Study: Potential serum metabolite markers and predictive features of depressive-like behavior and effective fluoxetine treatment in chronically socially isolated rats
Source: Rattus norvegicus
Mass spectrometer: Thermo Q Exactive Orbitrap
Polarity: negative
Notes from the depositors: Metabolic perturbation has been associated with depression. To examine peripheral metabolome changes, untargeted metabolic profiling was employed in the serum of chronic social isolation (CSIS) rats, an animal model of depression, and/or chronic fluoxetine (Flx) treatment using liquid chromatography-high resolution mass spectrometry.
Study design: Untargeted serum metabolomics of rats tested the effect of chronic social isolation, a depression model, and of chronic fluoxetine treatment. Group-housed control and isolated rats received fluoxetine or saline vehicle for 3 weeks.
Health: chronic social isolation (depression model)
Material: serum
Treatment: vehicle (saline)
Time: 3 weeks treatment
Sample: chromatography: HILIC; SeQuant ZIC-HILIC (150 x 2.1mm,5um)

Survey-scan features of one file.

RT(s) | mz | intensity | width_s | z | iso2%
1015 | 259.078 | 3.0e4 | 13 | - | -
1015 | 245.023 | 2.6e4 | 13 | - | -
1015 | 247.130 | 2.4e4 | 13 | - | -
1015 | 270.971 | 2.0e4 | 16 | - | -
1015 | 325.162 | 2.0e4 | 13 | - | -
1015 | 349.060 | 1.9e4 | 16 | - | -
1015 | 389.133 | 1.8e4 | 13 | - | -
1015 | 299.043 | 1.8e4 | 13 | - | -
1015 | 381.173 | 1.7e4 | 13 | - | -
1015 | 217.120 | 1.7e4 | 16 | - | -
1015 | 89.043 | 1.6e4 | 30 | - | -
1015 | 133.052 | 1.6e4 | 99 | - | -
1015 | 157.052 | 1.3e4 | 76 | - | -
1015 | 316.115 | 1.2e4 | 30 | - | -
1015 | 236.106 | 1.2e4 | 66 | - | -
1015 | 272.968 | 1.2e4 | 13 | - | -
1015 | 164.948 | 1.1e4 | 59 | - | -
1015 | 559.216 | 1.0e4 | 13 | - | -
1015 | 363.178 | 9.8e3 | 13 | - | -
1015 | 221.155 | 9.7e3 | 49 | - | -
1015 | 630.803 | 8.3e3 | 133 | 2 | -
1015 | 308.019 | 8.2e3 | 13 | - | -
1015 | 303.233 | 7.7e3 | 23 | - | -
1015 | 580.279 | 7.4e3 | 59 | - | -
1019 | 172.959 | 8.2e4 | 23 | - | -
1019 | 218.964 | 3.1e4 | 23 | - | -
1019 | 126.882 | 2.7e4 | 23 | - | -
1019 | 114.991 | 2.2e4 | 557 | - | -
1019 | 335.054 | 1.3e4 | 23 | - | -
1019 | 154.997 | 1.1e4 | 36 | - | -
1019 | 175.026 | 1.1e4 | 33 | - | -
1019 | 128.054 | 1.1e4 | 143 | - | -
1019 | 338.198 | 8.6e3 | 23 | - | -
1019 | 103.005 | 8.0e3 | 20 | - | -
1019 | 173.958 | 7.7e3 | 30 | - | -
1022 | 75.009 | 3.5e5 | 43 | - | -
1022 | 208.935 | 1.4e4 | 46 | - | -
1022 | 129.032 | 1.1e4 | 139 | - | -
1022 | 233.155 | 9.6e3 | 23 | - | -
1022 | 141.057 | 9.3e3 | 99 | - | -
